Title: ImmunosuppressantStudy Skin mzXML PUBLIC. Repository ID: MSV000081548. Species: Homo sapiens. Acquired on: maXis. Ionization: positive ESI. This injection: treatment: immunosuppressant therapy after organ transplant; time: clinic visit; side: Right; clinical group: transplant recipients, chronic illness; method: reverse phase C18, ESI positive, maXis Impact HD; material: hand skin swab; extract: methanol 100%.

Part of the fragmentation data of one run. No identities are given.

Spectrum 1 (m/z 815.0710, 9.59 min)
[115.112,9] / [116.121,3] / [117.092,5] / [151.112,3] / [173.154,23] / [214.158,3] / [231.196,13] / [232.196,4] / [272.199,3] / [289.235,4] / [313.200,3] / [369.262,4] / [371.237,6] / [429.279,4] / [445.311,3] / [485.342,3] / [487.328,3] / [501.278,3] / [503.348,3] / [543.388,4] / [601.425,3] / [795.550,4] / [811.565,2] / [812.573,3] / [813.414,3] / [815.071,100]

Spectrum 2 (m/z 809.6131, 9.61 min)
[99.082,7] / [115.074,6] / [115.112,38] / [117.093,26] / [157.121,7] / [173.155,100] / [174.158,15] / [175.133,27] / [214.157,8] / [231.196,33] / [232.198,9] / [233.174,23] / [249.205,5] / [283.266,5] / [289.235,11] / [311.218,8] / [369.260,6] / [371.241,12] / [427.303,8] / [428.305,5] / [429.282,15] / [445.315,6] / [485.340,8] / [487.327,5] / [488.325,5] / [543.384,5] / [737.501,5] / [807.590,5]

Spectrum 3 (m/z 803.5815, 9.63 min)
[89.062,11] / [115.113,44] / [117.091,18] / [158.972,15] / [173.154,88] / [175.135,25] / [231.196,29] / [233.177,28] / [319.192,12] / [319.225,15] / [321.243,12] / [347.287,11] / [369.267,11] / [371.245,20] / [387.273,14] / [393.197,14] / [429.279,15] / [445.311,12] / [487.311,11] / [502.837,11] / [544.394,12] / [545.339,12] / [672.499,12] / [737.497,12] / [799.557,15] / [800.574,13] / [801.586,79] / [803.593,100]

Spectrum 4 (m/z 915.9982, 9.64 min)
[115.075,26] / [117.092,71] / [157.124,26] / [175.133,100] / [186.128,18] / [233.175,51] / [291.218,21] / [438.288,18] / [447.295,40] / [467.305,25] / [505.333,29] / [525.345,34] / [554.370,19] / [554.874,21] / [563.373,26] / [564.382,19] / [583.387,27] / [583.900,21] / [612.416,20] / [613.412,20] / [641.429,23] / [679.458,20] / [737.501,24] / [795.542,35] / [854.581,24] / [911.626,26] / [912.640,20] / [913.662,37]

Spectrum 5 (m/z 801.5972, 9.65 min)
[101.098,18] / [115.112,46] / [116.116,11] / [117.091,34] / [173.155,100] / [174.157,16] / [175.133,24] / [189.114,13] / [231.192,16] / [233.175,37] / [293.167,11] / [311.218,19] / [313.174,11] / [313.197,12] / [319.235,15] / [320.228,11] / [371.240,12] / [429.284,19] / [447.302,12] / [485.343,16] / [487.291,14] / [487.322,14] / [508.376,11] / [543.314,12] / [547.359,17] / [745.528,11] / [798.596,21] / [799.571,25]

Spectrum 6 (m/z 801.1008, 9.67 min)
[104.009,10] / [115.114,23] / [116.116,12] / [117.093,21] / [173.153,100] / [174.158,14] / [175.135,9] / [231.198,18] / [233.176,12] / [249.151,9] / [251.182,11] / [289.235,16] / [311.221,8] / [369.256,9] / [370.268,10] / [371.238,12] / [429.283,18] / [487.314,11] / [505.356,17] / [515.333,11] / [545.346,13] / [559.367,9] / [601.422,11] / [659.466,9] / [797.596,10] / [798.585,17] / [799.503,12] / [799.583,24]

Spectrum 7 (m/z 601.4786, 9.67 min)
[119.004,4] / [127.118,4] / [151.112,5] / [170.942,5] / [193.086,5] / [210.194,4] / [223.086,5] / [261.147,100] / [262.151,25] / [275.163,6] / [277.146,6] / [283.261,7] / [309.196,5] / [309.278,5] / [317.211,5] / [343.226,9] / [345.194,5] / [346.199,5] / [347.220,15] / [395.095,5] / [397.188,4] / [413.371,4] / [543.448,5] / [545.364,4] / [583.650,6] / [599.464,10] / [599.532,5] / [601.479,32]

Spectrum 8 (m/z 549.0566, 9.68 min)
[169.086,64] / [173.154,61] / [187.093,56] / [193.014,61] / [197.080,97] / [215.165,61] / [233.195,59] / [241.088,56] / [262.250,61] / [280.271,83] / [298.348,100] / [369.237,76] / [383.204,56] / [403.039,58] / [429.274,59] / [429.303,61] / [544.364,63] / [546.917,85] / [547.357,63]

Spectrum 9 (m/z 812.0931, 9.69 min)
[115.078,6] / [115.113,34] / [117.092,24] / [157.123,6] / [173.154,100] / [174.158,10] / [175.134,12] / [185.136,11] / [214.155,11] / [231.196,38] / [232.199,7] / [233.176,29] / [243.177,10] / [249.207,5] / [289.237,11] / [311.219,8] / [347.276,7] / [369.262,10] / [371.241,14] / [387.271,8] / [429.283,13] / [445.313,6] / [485.342,7] / [487.324,8] / [503.356,6] / [545.368,5] / [619.441,5] / [659.470,5]

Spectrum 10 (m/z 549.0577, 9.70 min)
[117.090,89] / [130.081,56] / [131.089,58] / [163.144,56] / [173.155,78] / [174.160,91] / [179.108,67] / [209.087,65] / [211.032,73] / [233.175,56] / [235.129,56] / [249.148,62] / [273.116,55] / [298.345,96] / [319.175,58] / [345.216,58] / [380.771,60] / [387.282,69] / [427.299,60] / [429.284,55] / [491.197,62] / [494.327,58] / [505.307,64] / [525.345,56] / [547.335,82] / [547.434,95] / [547.512,100]

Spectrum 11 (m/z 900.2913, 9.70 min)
[99.081,20] / [117.093,28] / [233.176,23] / [380.248,32] / [389.252,24] / [409.267,27] / [438.289,40] / [438.791,19] / [447.292,21] / [467.308,39] / [496.328,41] / [496.832,18] / [505.334,35] / [525.352,44] / [554.373,27] / [554.873,31] / [563.377,26] / [583.392,35] / [612.908,21] / [621.418,25] / [641.432,21] / [679.458,29] / [737.499,24] / [795.544,46] / [796.549,26] / [853.586,29] / [854.592,20] / [900.290,100]

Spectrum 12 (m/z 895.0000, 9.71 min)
[115.076,23] / [117.092,100] / [157.124,23] / [175.133,87] / [233.174,81] / [291.217,31] / [380.252,17] / [389.250,41] / [409.270,30] / [438.286,28] / [447.291,43] / [467.310,34] / [467.806,17] / [496.329,36] / [505.332,31] / [525.350,24] / [554.373,22] / [563.380,22] / [564.379,24] / [621.419,32] / [622.425,18] / [679.460,37] / [680.469,24] / [737.498,35] / [795.541,24] / [796.551,20] / [853.587,33] / [854.588,17]
